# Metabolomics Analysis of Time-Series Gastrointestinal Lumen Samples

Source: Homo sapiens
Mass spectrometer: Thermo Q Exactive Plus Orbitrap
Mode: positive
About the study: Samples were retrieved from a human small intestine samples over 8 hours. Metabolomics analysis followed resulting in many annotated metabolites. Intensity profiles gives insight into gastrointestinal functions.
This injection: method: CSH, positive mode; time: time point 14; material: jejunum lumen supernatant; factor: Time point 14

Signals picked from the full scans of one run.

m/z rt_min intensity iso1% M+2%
1006.7811 6.45 2.4e5 24 -
540.8917 6.45 2.1e5 - -
650.6111 6.45 1.4e5 - -
158.1910 6.45 1.3e5 - -
684.4894 6.46 1.7e5 - -
263.2381 6.46 1.6e5 - -
631.5430 6.46 1.3e5 - -
660.5955 6.46 3.9e5 38 -
674.6107 6.46 2.6e5 41 -
715.5626 6.46 2.4e5 64 -
633.4756 6.46 2.3e5 - -
138.1283 6.46 1.3e5 - -
448.3520 6.46 1.2e5 - -
424.8982 6.47 1.6e5 - -
383.3647 6.47 1.4e5 - -
608.8788 6.48 1.7e5 - -
214.0714 6.49 4.2e5 - -
214.1147 6.49 1.6e5 - -
422.3282 6.49 1.4e5 - -
198.1968 6.49 1.3e5 - -
1234.0222 6.51 4.1e5 85 31
198.1776 6.51 3.2e5 - -
313.2750 6.51 2.6e5 - -
214.0678 6.51 2.0e5 - -
294.2440 6.51 1.4e5 - -
158.0355 6.51 1.3e5 - -
144.1752 6.52 2.0e5 - -
359.3285 6.52 1.6e5 - -
1031.7925 6.52 1.4e5 - -
628.5533 6.52 3.1e5 25 -
224.2015 6.52 2.0e5 - -
343.3333 6.53 3.0e5 - -
913.4652 6.53 2.4e5 - -
172.1339 6.53 1.5e5 - -
214.0358 6.54 6.3e5 - -
636.8646 6.54 5.5e5 44 -
636.2774 6.54 5.1e5 42 -
600.5216 6.54 5.1e5 - -
480.3974 6.54 4.8e5 - -
845.4775 6.54 3.9e5 - -
